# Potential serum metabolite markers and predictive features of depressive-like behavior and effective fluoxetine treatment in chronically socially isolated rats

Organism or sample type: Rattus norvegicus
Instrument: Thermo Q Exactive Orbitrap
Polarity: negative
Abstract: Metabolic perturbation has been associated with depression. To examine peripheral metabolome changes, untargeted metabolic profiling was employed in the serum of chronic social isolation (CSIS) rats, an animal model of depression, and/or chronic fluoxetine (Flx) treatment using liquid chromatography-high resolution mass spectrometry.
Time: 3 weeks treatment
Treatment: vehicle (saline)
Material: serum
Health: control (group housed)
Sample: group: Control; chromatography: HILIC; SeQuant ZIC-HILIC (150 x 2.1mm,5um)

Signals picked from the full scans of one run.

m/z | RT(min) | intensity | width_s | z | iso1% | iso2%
208.9351 | 13.23 | 1.1e4 | 40 | - | - | -
142.9828 | 13.23 | 1.1e4 | 90 | - | - | -
118.0604 | 13.23 | 9.3e3 | 63 | - | - | -
306.9191 | 13.23 | 9.1e3 | 50 | - | - | -
202.0841 | 13.28 | 2.9e4 | 13 | - | - | -
312.1299 | 13.28 | 1.2e4 | 33 | - | - | -
337.0128 | 13.28 | 1.2e4 | 33 | - | - | -
405.0003 | 13.28 | 9.6e3 | 37 | - | - | -
172.9586 | 13.34 | 4.5e4 | 63 | - | - | -
262.9894 | 13.34 | 4.1e4 | 73 | - | - | -
259.0127 | 13.34 | 2.4e4 | 13 | - | - | -
336.1413 | 13.34 | 1.9e4 | 30 | - | - | -
187.0087 | 13.34 | 1.6e4 | 87 | - | - | -
205.0835 | 13.34 | 1.2e4 | 20 | - | - | -
280.1033 | 13.34 | 1.2e4 | 20 | - | - | -
275.0319 | 13.39 | 1.5e5 | 10 | - | - | -
239.0346 | 13.39 | 4.0e4 | 13 | - | - | -
314.0187 | 13.39 | 3.7e4 | 23 | - | - | -
649.2033 | 13.39 | 1.3e4 | 17 | - | - | -
89.0026 | 13.45 | 6.9e4 | 40 | - | - | -
696.3267 | 13.45 | 6.2e4 | 17 | 2 | 93 | -
286.1771 | 13.45 | 3.9e4 | 23 | 1 | 13 | -
241.1309 | 13.45 | 3.0e4 | 17 | - | - | -
147.0423 | 13.45 | 2.2e4 | 13 | - | - | -
213.9111 | 13.45 | 9.8e3 | 53 | - | - | -
61.9883 | 13.50 | 5.1e5 | 23 | - | - | -
134.8663 | 13.50 | 5.0e5 | 33 | - | - | -
230.9971 | 13.50 | 2.2e5 | 13 | - | - | -
136.8643 | 13.50 | 2.1e5 | 50 | - | - | -
192.9295 | 13.50 | 1.1e5 | 20 | - | - | -
336.8587 | 13.50 | 1.1e5 | 17 | - | - | -
235.9264 | 13.50 | 1.1e5 | 23 | - | - | -
129.9769 | 13.50 | 7.3e4 | 63 | - | - | -
258.9156 | 13.50 | 4.7e4 | 27 | - | - | -
194.9248 | 13.50 | 4.4e4 | 33 | - | - | -
178.9212 | 13.50 | 4.0e4 | 30 | - | - | -
191.9332 | 13.50 | 3.2e4 | 20 | - | - | -
170.8718 | 13.50 | 3.1e4 | 33 | - | - | -
126.8823 | 13.50 | 3.1e4 | 30 | - | - | -
260.0885 | 13.50 | 2.6e4 | 20 | - | - | -
98.9078 | 13.50 | 2.4e4 | 66 | - | - | -
128.8793 | 13.50 | 2.0e4 | 30 | - | - | -
234.9549 | 13.50 | 2.0e4 | 33 | - | - | -
183.0054 | 13.50 | 1.9e4 | 292 | - | - | -
240.9112 | 13.50 | 1.9e4 | 46 | - | - | -
191.9293 | 13.50 | 1.7e4 | 23 | - | - | -
666.3210 | 13.50 | 1.7e4 | 20 | 2 | 104 | -
180.9184 | 13.50 | 1.6e4 | 13 | - | - | -
207.9191 | 13.50 | 1.5e4 | 30 | - | - | -
326.9033 | 13.50 | 1.4e4 | 57 | - | - | -
123.9477 | 13.50 | 1.3e4 | 23 | - | - | -
69.0094 | 13.50 | 1.3e4 | 106 | - | - | -
189.8589 | 13.50 | 1.3e4 | 23 | - | - | -
207.9317 | 13.50 | 1.2e4 | 13 | - | - | -
591.2685 | 13.50 | 9.2e3 | 23 | - | - | -
229.9373 | 13.50 | 8.8e3 | 80 | - | - | -
132.8693 | 13.56 | 4.9e5 | 27 | - | - | -
580.2786 | 13.56 | 2.0e5 | 20 | 2 | 64 | -
648.1998 | 13.56 | 4.2e4 | 20 | - | - | -
242.0521 | 13.56 | 4.2e4 | 60 | - | - | -
188.9871 | 13.56 | 3.4e4 | 13 | - | - | -
138.8613 | 13.56 | 2.7e4 | 67 | - | - | -
180.9005 | 13.56 | 2.5e4 | 30 | - | - | -
197.9638 | 13.56 | 1.7e4 | 53 | - | - | -
306.9993 | 13.56 | 1.2e4 | 60 | - | - | -
394.8905 | 13.56 | 1.1e4 | 30 | - | - | -
140.0113 | 13.56 | 1.1e4 | 116 | - | - | -
217.0833 | 13.56 | 9.4e3 | 47 | - | - | -
84.9436 | 13.56 | 8.5e3 | 40 | - | - | -
178.8162 | 13.56 | 8.0e3 | 20 | - | - | -
126.9372 | 13.61 | 3.6e5 | 40 | - | - | -
118.9054 | 13.61 | 1.6e5 | 90 | - | - | -
83.0255 | 13.61 | 8.1e4 | 116 | - | - | -
215.0334 | 13.61 | 6.2e4 | 70 | - | - | -
102.9579 | 13.61 | 5.5e4 | 70 | - | - | -
307.1146 | 13.61 | 4.0e4 | 13 | - | - | -
129.0206 | 13.61 | 3.9e4 | 20 | - | - | -
160.8979 | 13.61 | 2.5e4 | 70 | - | - | -
162.8950 | 13.61 | 2.1e4 | 66 | - | - | -
642.2955 | 13.61 | 1.8e4 | 10 | - | - | -
211.9140 | 13.61 | 1.7e4 | 47 | - | - | -
324.9238 | 13.61 | 1.1e4 | 53 | - | - | -
172.8687 | 13.61 | 1.1e4 | 23 | - | - | -
124.0163 | 13.61 | 1.0e4 | 60 | - | - | -
342.9571 | 13.61 | 9.6e3 | 57 | - | - | -
232.9755 | 13.61 | 9.2e3 | 66 | - | - | -
175.0257 | 13.61 | 8.9e3 | 63 | - | - | -
340.9600 | 13.61 | 8.0e3 | 53 | - | - | -
83.0144 | 13.67 | 1.0e4 | 47 | - | - | -
94.0395 | 13.67 | 9.5e3 | 30 | - | - | -
146.9671 | 13.72 | 3.2e5 | 60 | - | - | -
775.3616 | 13.72 | 2.1e5 | 17 | 2 | 70 | -
116.9085 | 13.72 | 1.6e5 | 103 | - | - | -
119.9483 | 13.72 | 4.7e4 | 50 | - | - | -
162.8401 | 13.72 | 4.1e4 | 27 | - | - | -
160.8430 | 13.72 | 3.5e4 | 27 | - | - | -
121.9453 | 13.72 | 1.8e4 | 53 | - | - | -
110.9866 | 13.72 | 1.1e4 | 56 | - | - | -
269.0255 | 13.72 | 1.0e4 | 60 | - | - | -
77.0151 | 13.72 | 9.1e3 | 17 | - | - | -
